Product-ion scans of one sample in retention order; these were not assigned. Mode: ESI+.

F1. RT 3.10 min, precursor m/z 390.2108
++++ [> 70 %] | 188.130, 277.135, 390.212
+++ [30–70 %] | 273.142
++ [10–30 %] | 86.091, 120.072, 132.071, 189.133, 245.147, 278.137
+ [≤ 10 %] | 105.061, 130.055, 188.057, 217.154, 231.134, 274.144

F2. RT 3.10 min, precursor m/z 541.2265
++++ [> 70 %] | 223.128, 251.120
+++ [30–70 %] | 180.089, 279.114
++ [10–30 %] | 116.061, 152.060, 154.110, 182.102, 195.136, 224.131, 229.137, 280.118, 376.159, 541.224
+ [≤ 10 %] | 86.088, 120.072, 136.063, 152.095, 153.061, 154.076, 181.088, 201.105, 215.129, 233.122, 252.123, 261.117, 263.119, 539.210

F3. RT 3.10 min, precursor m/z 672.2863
++++ [> 70 %] | 183.135, 234.035, 319.115, 326.185
+++ [30–70 %] | 211.129, 229.135, 252.042, 444.160, 473.241
++ [10–30 %] | 116.062, 120.072, 146.026, 212.131, 215.125, 216.024, 229.111, 230.099, 231.103, 245.104, 263.114, 299.121, 320.121, 327.188, 347.109, 360.164, 392.204, 557.238, 558.231

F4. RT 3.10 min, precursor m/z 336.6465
++++ [> 70 %] | 320.102
+++ [30–70 %] | 116.062, 130.057, 274.102, 319.118
++ [10–30 %] | 120.073, 128.040, 151.076, 179.104, 231.105, 232.103, 234.033, 259.103, 260.083, 268.115
+ [≤ 10 %] | 118.026, 178.033, 188.991, 211.126, 215.996, 218.101, 234.128, 244.066, 261.096, 265.151, 320.148, 321.099, 321.123

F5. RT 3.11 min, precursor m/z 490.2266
++++ [> 70 %] | 229.140
++ [10–30 %] | 230.144, 359.139
+ [≤ 10 %] | 86.091, 107.042, 116.062, 120.073, 194.108, 211.130, 215.127, 223.134, 241.120, 279.115, 488.188

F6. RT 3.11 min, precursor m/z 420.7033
++++ [> 70 %] | 86.091, 154.115
+++ [30–70 %] | 116.063, 118.079, 120.072, 146.052, 168.122, 225.150, 253.139
++ [10–30 %] | 112.104, 126.114, 130.059, 138.121, 140.103, 144.076, 182.105, 207.094, 207.140, 217.123, 220.139, 230.104, 231.053, 244.110, 247.107, 288.068, 290.110, 418.175, 419.179

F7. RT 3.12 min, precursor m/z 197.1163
++++ [> 70 %] | 197.116
++ [10–30 %] | 124.100, 169.126
+ [≤ 10 %] | 100.069, 123.999, 133.045, 153.054, 154.064, 154.149, 179.064

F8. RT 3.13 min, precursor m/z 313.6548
++++ [> 70 %] | 116.065, 273.123
+++ [30–70 %] | 178.052, 301.116
++ [10–30 %] | 86.092, 160.042, 188.038, 206.049, 274.124
+ [≤ 10 %] | 132.050, 179.053, 183.142, 187.046, 189.035, 217.064, 302.114, 303.119

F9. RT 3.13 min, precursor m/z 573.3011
++++ [> 70 %] | 86.092, 120.075, 218.108, 229.143, 345.166
+++ [30–70 %] | 246.104, 317.174, 443.213
++ [10–30 %] | 116.064, 137.072, 149.063, 159.065, 160.066, 176.100, 178.126, 183.137, 217.127, 219.107, 230.147, 245.122, 245.174, 330.133, 346.168, 392.243, 415.214, 570.266
+ [≤ 10 %] | 124.073, 180.093

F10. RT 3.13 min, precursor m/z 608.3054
++++ [> 70 %] | 209.118, 251.090, 336.175
+++ [30–70 %] | 86.092, 140.066, 183.141, 215.130, 229.143, 364.169, 384.178
++ [10–30 %] | 112.068, 116.068, 126.047, 167.110, 192.067, 206.070, 217.124, 218.092, 230.104, 244.120, 245.101, 259.143, 263.083, 319.153, 342.164, 344.162, 356.181, 583.287

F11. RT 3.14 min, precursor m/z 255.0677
++++ [> 70 %] | 181.069, 227.074
+++ [30–70 %] | 154.060, 209.063, 237.058, 255.069
++ [10–30 %] | 182.055, 182.073, 210.068, 228.076, 238.058
+ [≤ 10 %] | 117.054, 146.052, 155.058, 179.055

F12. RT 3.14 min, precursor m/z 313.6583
++++ [> 70 %] | 273.125
+++ [30–70 %] | 116.067, 160.045, 301.119
++ [10–30 %] | 86.093, 178.053, 183.145, 188.039, 206.049, 274.130
+ [≤ 10 %] | 302.123

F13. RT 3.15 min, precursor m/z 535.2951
++++ [> 70 %] | 293.176
+++ [30–70 %] | 180.095, 265.181
++ [10–30 %] | 182.111, 194.109, 196.162, 237.187, 294.180, 321.171, 535.296
+ [≤ 10 %] | 181.099, 183.115, 266.187, 322.174, 418.219

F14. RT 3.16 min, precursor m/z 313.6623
++++ [> 70 %] | 116.068, 273.129
+++ [30–70 %] | 160.047, 178.057, 301.125
++ [10–30 %] | 86.094, 183.148, 188.041, 206.052, 274.132
+ [≤ 10 %] | 117.071, 137.067, 149.131, 161.052, 179.066, 189.046, 200.161, 277.208, 302.127, 303.135

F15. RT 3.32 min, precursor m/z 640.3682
++++ [> 70 %] | 360.191
++ [10–30 %] | 154.122, 182.116, 263.140, 281.185, 361.193
+ [≤ 10 %] | 155.125, 211.145, 229.154, 253.192, 287.148, 326.209, 362.201, 412.202

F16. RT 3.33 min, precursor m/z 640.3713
++++ [> 70 %] | 360.191
++ [10–30 %] | 154.122, 263.138, 281.184, 361.191
+ [≤ 10 %] | 86.095, 182.119, 229.154, 253.191, 264.141, 362.198, 638.306, 640.367

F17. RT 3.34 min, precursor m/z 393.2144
++++ [> 70 %] | 229.153
+++ [30–70 %] | 211.138, 231.122, 319.138, 347.139
++ [10–30 %] | 98.976, 102.057, 116.072, 175.060, 194.120, 195.020, 207.107, 229.125, 232.124, 253.122, 259.122, 261.168, 262.236, 290.214, 307.132, 323.141, 348.136, 352.120, 354.172, 356.170, 361.172, 369.654, 385.118

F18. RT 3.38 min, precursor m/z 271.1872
++++ [> 70 %] | 255.157, 271.185
+++ [30–70 %] | 195.139
++ [10–30 %] | 88.074, 106.086, 119.083, 159.064, 167.092, 204.086
+ [≤ 10 %] | 79.058, 132.055, 151.108, 153.089, 153.980, 158.049, 158.093, 172.075, 196.160, 197.130, 197.149, 216.065, 237.141, 248.120, 256.265

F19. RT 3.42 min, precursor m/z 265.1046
++++ [> 70 %] | 265.105
++ [10–30 %] | 135.001, 204.131, 227.122, 241.107, 253.134
+ [≤ 10 %] | 110.070, 178.158, 180.088, 193.076, 200.022, 219.133, 226.146, 231.051, 260.073

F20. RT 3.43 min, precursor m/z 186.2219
++++ [> 70 %] | 186.224
++ [10–30 %] | 84.960, 97.997, 155.070
+ [≤ 10 %] | 93.986, 128.002, 129.065, 140.145, 143.956, 145.169, 152.065, 155.046, 155.975, 161.072, 163.114, 176.065

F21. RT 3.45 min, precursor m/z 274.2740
++++ [> 70 %] | 274.275
+++ [30–70 %] | 150.057
++ [10–30 %] | 133.030, 202.069, 228.165, 241.033
+ [≤ 10 %] | 88.074, 104.053, 126.094, 154.939, 193.974, 197.128, 228.129, 233.128, 251.136

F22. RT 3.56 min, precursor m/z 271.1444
++++ [> 70 %] | 159.022
+++ [30–70 %] | 95.047, 215.085
++ [10–30 %] | 92.056, 125.990, 132.078, 147.079, 154.135, 180.109, 233.193, 237.157
+ [≤ 10 %] | 79.017, 120.044, 138.051, 143.072, 147.102, 189.047, 197.126, 198.143, 209.013, 211.143, 240.110, 248.112

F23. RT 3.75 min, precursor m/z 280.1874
++++ [> 70 %] | 280.190
++ [10–30 %] | 243.064
+ [≤ 10 %] | 85.066, 215.093, 223.131, 233.128, 239.039, 271.090

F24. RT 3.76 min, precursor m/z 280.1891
++++ [> 70 %] | 280.190
++ [10–30 %] | 151.087, 235.145, 277.063
+ [≤ 10 %] | 84.966, 123.073, 137.098, 139.087, 177.002, 223.027, 225.076

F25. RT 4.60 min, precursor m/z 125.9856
++++ [> 70 %] | 84.960
++ [10–30 %] | 85.037, 93.981, 98.079
+ [≤ 10 %] | 82.062, 111.046

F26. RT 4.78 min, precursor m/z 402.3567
++++ [> 70 %] | 283.259, 402.360
++ [10–30 %] | 83.085, 140.988, 211.020, 247.059, 284.261
+ [≤ 10 %] | 84.960, 117.068, 126.051, 129.021, 130.994, 134.926, 158.063, 160.989, 166.978, 175.099, 184.832, 200.854, 211.142, 211.959, 245.040, 282.919, 303.926, 310.128, 354.121, 359.990, 392.334

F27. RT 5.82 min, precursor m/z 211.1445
++++ [> 70 %] | 211.146
++ [10–30 %] | 86.094, 98.061
+ [≤ 10 %] | 87.101, 98.040, 100.075, 109.102, 112.074, 114.085, 114.954, 115.093, 117.036, 127.088, 137.072, 150.066, 154.072, 155.152, 155.973, 165.141, 183.151, 184.154, 186.973, 194.906, 204.924

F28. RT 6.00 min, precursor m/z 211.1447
++++ [> 70 %] | 211.145
++ [10–30 %] | 98.059
+ [≤ 10 %] | 86.098, 97.991, 113.099, 114.084, 125.987, 138.139, 149.104, 154.070, 155.971, 159.950, 183.152, 186.079, 188.065, 194.112, 198.940

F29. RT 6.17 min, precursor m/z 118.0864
++++ [> 70 %] | 118.088
++ [10–30 %] | 94.945
+ [≤ 10 %] | 76.926, 104.937, 115.961

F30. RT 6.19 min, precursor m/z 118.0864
++++ [> 70 %] | 118.086
+ [≤ 10 %] | 94.942

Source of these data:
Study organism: Homo sapiens
Mass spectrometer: maXis
Study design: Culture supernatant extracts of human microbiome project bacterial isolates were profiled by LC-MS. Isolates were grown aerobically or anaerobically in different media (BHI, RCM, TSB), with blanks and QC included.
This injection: medium: tryptic soy broth; extract: SPE, 100% methanol elution; strain: Clostridiales bacterium Strain 3 1 39B/D5; method: C18 reverse phase, positive ESI, maXis Impact HD; setting: anaerobic; material: culture supernatant
Project: HMP cultures full set
Tags: bacteria, cultures, gut
Repository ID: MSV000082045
